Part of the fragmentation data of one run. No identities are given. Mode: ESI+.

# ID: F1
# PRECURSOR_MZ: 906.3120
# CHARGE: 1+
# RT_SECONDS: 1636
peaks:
104.111=0.50
166.893=0.20
183.942=0.26
221.259=0.39
225.184=0.24
241.267=0.28
273.873=0.26
284.931=0.23
286.334=0.20
287.175=0.21
298.199=0.19
298.946=0.68
300.225=0.34
306.140=0.87
355.091=1.00
356.234=0.99
356.946=0.27
359.002=0.61
361.059=0.43
415.987=0.21
431.075=0.27
506.472=0.21

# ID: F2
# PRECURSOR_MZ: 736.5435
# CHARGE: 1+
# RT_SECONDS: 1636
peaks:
74.087=0.32
124.955=0.03
184.045=1.00
185.062=0.40
186.106=0.28
187.193=0.03
262.283=0.09
495.335=0.04
551.332=0.05
607.440=0.04

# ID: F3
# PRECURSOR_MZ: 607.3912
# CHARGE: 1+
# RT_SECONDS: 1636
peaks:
383.183=0.06
439.238=0.30
495.312=1.00
551.369=0.37

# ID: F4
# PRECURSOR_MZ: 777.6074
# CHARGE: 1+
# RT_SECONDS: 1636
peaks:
146.946=0.02
184.103=0.15
185.153=0.06
186.126=0.04
316.309=1.00
317.256=0.79
653.561=0.02

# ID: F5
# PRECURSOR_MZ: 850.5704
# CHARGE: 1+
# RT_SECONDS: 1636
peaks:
70.999=0.03
86.016=0.28
162.849=0.33
184.103=1.00
185.161=0.06
198.078=0.03
356.904=0.02
629.404=0.04
667.572=0.09
791.515=0.32
792.060=0.02

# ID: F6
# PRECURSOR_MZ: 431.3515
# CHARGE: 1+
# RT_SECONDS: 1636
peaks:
56.995=0.19
68.936=0.09
70.995=0.16
85.072=0.13
91.009=0.08
123.054=0.09
132.972=0.08
151.005=0.23
165.104=0.36
166.053=0.12
167.025=1.00
179.019=0.13
191.166=0.09
193.191=0.11
203.028=0.13
205.149=0.10
207.132=0.23
217.056=0.10
231.170=0.08
291.203=0.08
361.030=0.41
413.251=0.13

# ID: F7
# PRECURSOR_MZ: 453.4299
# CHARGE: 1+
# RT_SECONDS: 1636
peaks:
56.963=0.15
66.956=0.76
68.948=0.04
71.027=0.07
81.067=0.04
83.048=0.03
85.048=0.48
95.043=0.27
96.953=0.05
113.106=0.93
130.970=0.21
158.944=0.02
209.095=0.11
210.182=0.08
226.241=0.03
228.206=0.03
336.318=0.08
341.169=0.93
355.793=0.05
397.142=1.00
435.054=0.06
435.465=0.20

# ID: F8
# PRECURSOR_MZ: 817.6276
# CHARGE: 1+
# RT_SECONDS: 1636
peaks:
86.109=0.08
87.112=0.03
125.149=0.02
184.135=1.00
185.100=0.52
186.142=0.67
186.965=0.17
188.005=0.06

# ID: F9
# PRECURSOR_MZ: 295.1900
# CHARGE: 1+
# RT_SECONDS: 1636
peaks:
56.909=0.16
72.994=0.23
91.065=0.21
109.106=0.03
137.064=0.03
221.088=0.06
225.057=1.00
227.067=0.15
228.949=0.03
249.225=0.04
277.223=0.02

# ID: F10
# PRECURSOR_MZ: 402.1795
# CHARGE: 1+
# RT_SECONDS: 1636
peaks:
73.017=0.09
91.067=0.16
98.994=0.31
100.011=0.09
148.979=0.13
151.107=0.08
166.959=0.16
168.923=0.09
186.033=0.08
221.114=0.23
223.093=0.47
224.955=0.69
227.056=1.00
229.102=0.19
239.118=0.29
241.158=0.44
295.216=0.16
296.137=0.14
297.044=0.84
299.055=0.23
300.829=0.21
315.137=0.15

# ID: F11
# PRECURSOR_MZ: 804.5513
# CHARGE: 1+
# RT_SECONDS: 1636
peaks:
86.079=0.12
124.905=0.02
142.046=0.04
146.940=0.10
184.096=1.00
185.045=0.20
186.096=0.09
495.128=0.03
495.462=0.02
496.290=0.14
551.352=0.09
552.293=0.17
600.509=0.02
600.838=0.02
607.374=0.04
608.398=0.20
621.585=0.05
622.543=0.43
622.972=0.02
664.718=0.05
746.493=0.25

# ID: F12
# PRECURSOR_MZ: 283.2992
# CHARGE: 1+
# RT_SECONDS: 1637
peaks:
54.915=0.10
88.055=0.35
142.132=1.00

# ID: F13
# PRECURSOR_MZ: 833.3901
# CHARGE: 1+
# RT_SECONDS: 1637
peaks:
71.102=0.02
86.079=0.21
146.983=0.40
147.942=0.02
184.084=0.56
184.954=0.07
315.312=0.03
491.286=0.03
492.308=0.03
629.603=0.03
630.602=0.27
651.636=0.14
652.212=0.05
652.629=1.00
775.566=0.05
776.567=0.39

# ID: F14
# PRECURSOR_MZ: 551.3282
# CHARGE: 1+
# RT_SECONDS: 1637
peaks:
221.139=0.03
239.134=0.03
241.061=0.02
328.162=0.03
383.201=0.07
384.157=0.14
439.214=0.15
440.246=0.49
495.328=0.12
496.284=1.00

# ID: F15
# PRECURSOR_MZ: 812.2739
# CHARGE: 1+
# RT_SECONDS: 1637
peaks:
183.981=0.98
184.947=1.00
185.926=0.38

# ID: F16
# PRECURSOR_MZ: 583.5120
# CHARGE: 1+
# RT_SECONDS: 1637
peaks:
68.979=0.18
81.032=0.10
82.970=0.08
95.111=0.17
97.068=0.11
102.062=0.26
216.127=0.22
279.260=0.11
284.119=0.09
285.321=0.16
286.194=0.11
312.219=0.14
314.289=0.11
337.175=0.09
339.225=0.09
340.114=0.09
415.314=0.18
426.405=0.09
471.327=0.74
526.264=0.09
527.391=1.00
548.560=0.43

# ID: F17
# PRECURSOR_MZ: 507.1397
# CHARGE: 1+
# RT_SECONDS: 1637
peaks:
85.970=0.41
104.063=0.89
109.067=0.15
122.947=1.00
124.056=0.37
165.998=0.18
183.931=0.19
203.006=0.13
334.985=0.15
353.945=0.20
367.778=0.12
381.880=0.17
396.075=0.19
400.269=0.11
412.140=0.14
423.938=0.13
449.413=0.43
452.059=0.13
454.292=0.11
466.088=0.13
472.173=0.15
473.163=0.21

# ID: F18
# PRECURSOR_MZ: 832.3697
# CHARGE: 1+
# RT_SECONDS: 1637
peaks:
86.108=0.17
146.935=0.35
184.114=0.40
314.360=0.06
491.359=0.04
629.665=0.25
651.623=1.00
775.596=0.36

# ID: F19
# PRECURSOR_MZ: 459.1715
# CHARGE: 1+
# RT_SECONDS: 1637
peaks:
57.043=0.08
72.960=0.13
91.076=0.14
109.121=0.09
123.058=0.12
148.981=0.27
150.116=0.09
159.018=1.00
167.051=0.27
221.073=0.09
222.113=0.21
225.052=0.29
226.157=0.27
226.978=0.09
239.094=0.17
239.994=0.18
246.076=0.10
295.260=0.13
298.884=0.13
300.146=0.39
382.284=0.11
383.352=0.93

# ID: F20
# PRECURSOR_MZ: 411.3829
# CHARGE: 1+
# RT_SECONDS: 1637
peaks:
56.904=0.28
66.900=0.29
70.970=0.28
81.105=0.26
83.040=0.17
95.127=0.62
97.083=0.26
109.042=0.09
113.147=0.16
123.097=0.08
135.067=0.09
149.011=0.08
201.156=0.10
231.021=0.21
272.985=0.16
297.133=0.09
327.103=1.00
353.951=0.12
355.151=0.20
355.785=0.21
368.946=0.13
369.282=0.22

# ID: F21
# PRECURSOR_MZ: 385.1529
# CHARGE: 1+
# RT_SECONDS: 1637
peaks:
56.996=0.20
73.031=0.33
91.013=0.33
148.946=0.49
161.919=0.20
167.056=0.33
221.990=0.22
223.105=0.37
225.059=1.00
225.921=0.21
227.015=0.90
239.006=0.31
239.945=0.24
241.015=0.71
246.024=0.23
271.145=0.19
297.951=0.43
299.038=0.26
300.795=0.19
301.246=0.21
331.239=0.63
358.662=0.21

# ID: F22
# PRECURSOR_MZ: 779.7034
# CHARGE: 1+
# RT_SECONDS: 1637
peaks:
86.011=0.09
95.067=0.05
102.087=0.65
103.077=0.04
116.137=0.26
146.892=0.05
184.027=1.00
184.955=0.16
185.966=0.30
262.250=0.22
263.250=0.15
316.205=0.06
317.243=0.05
318.189=0.05
364.226=0.06
390.030=0.05
391.385=0.05
416.424=0.09
574.669=0.05
596.514=0.53
638.677=0.16
720.407=0.26

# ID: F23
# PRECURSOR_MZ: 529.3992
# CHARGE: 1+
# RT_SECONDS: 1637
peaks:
102.120=0.17
104.105=0.75
125.043=0.02
162.927=0.04
184.067=1.00
258.023=0.02
470.251=0.13
473.252=0.02
511.377=0.20

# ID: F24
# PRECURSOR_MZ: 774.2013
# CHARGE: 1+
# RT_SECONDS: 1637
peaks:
104.982=0.03
119.868=0.03
120.967=0.04
135.092=0.02
185.961=0.04
189.059=0.02
217.015=0.03
232.094=0.02
245.090=0.03
313.295=0.03
313.762=0.05
314.233=0.67
314.966=1.00

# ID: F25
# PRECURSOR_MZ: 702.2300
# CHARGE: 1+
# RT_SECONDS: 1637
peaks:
73.064=0.03
86.090=0.03
91.038=0.04
149.030=0.07
166.960=0.14
184.035=1.00
185.073=0.10
221.076=0.16
223.094=0.20
225.005=0.75
227.022=0.07
238.935=0.32
241.043=0.04
242.797=0.04
280.975=0.07
285.099=0.03
295.020=0.11
299.049=0.69
338.258=0.04
355.065=0.16
372.864=0.03
561.586=0.05

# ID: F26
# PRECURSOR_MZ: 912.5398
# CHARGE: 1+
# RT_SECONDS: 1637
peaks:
81.033=0.03
162.805=0.03
184.004=1.00
207.168=0.03
222.991=0.03
241.955=0.31
257.918=0.04
259.935=0.04
281.944=0.03
285.938=0.28
288.994=0.03
447.377=0.06
451.222=0.03
469.298=0.08
506.347=0.36
508.520=0.03
521.198=0.04
524.407=0.05
528.332=0.48
562.121=0.03
562.581=0.04
687.542=0.03

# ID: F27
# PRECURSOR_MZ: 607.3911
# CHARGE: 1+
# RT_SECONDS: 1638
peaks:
243.188=0.03
261.249=0.02
311.288=0.07
313.297=0.14
335.277=0.05
337.336=0.06
383.159=0.03
384.215=0.04
439.211=0.13
440.190=0.23
495.378=0.28
496.336=1.00
551.341=0.06
552.336=0.43
573.556=0.12

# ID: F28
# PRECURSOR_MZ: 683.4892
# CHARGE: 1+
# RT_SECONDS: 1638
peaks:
98.052=0.12
185.777=0.10
221.106=0.09
264.254=0.16
383.368=0.12
393.383=0.09
445.060=0.08
475.744=0.08
497.360=0.58
497.915=0.15
498.299=0.31
500.605=0.20
506.846=0.11
553.088=0.14
553.523=0.33
554.281=0.85
571.430=0.17
609.373=0.38
610.380=1.00
627.527=0.13
665.502=0.08
666.506=0.52

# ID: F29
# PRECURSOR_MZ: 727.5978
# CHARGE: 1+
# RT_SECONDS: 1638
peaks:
67.004=0.13
71.074=0.08
81.072=0.10
81.984=0.05
85.996=0.14
95.100=0.09
104.924=0.06
119.119=0.05
145.004=0.05
147.074=0.12
163.100=0.06
183.984=1.00
292.104=0.06
337.404=0.45
338.358=0.41
339.287=0.09
363.032=0.07
363.386=0.14
364.162=0.32
391.278=0.09
544.548=0.19
586.394=0.13

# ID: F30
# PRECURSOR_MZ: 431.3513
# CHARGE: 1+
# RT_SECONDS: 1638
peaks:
68.958=0.06
71.012=0.03
83.058=0.02
95.121=0.03
119.088=1.00
128.988=0.02
132.964=0.02
135.110=0.35
147.034=0.04
159.038=0.04
166.026=0.02
167.066=0.07
202.144=0.02
281.019=0.03
360.891=0.02
415.108=0.03

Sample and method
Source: Homo sapiens
Mass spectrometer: Orbitrap Eclipse
Preparation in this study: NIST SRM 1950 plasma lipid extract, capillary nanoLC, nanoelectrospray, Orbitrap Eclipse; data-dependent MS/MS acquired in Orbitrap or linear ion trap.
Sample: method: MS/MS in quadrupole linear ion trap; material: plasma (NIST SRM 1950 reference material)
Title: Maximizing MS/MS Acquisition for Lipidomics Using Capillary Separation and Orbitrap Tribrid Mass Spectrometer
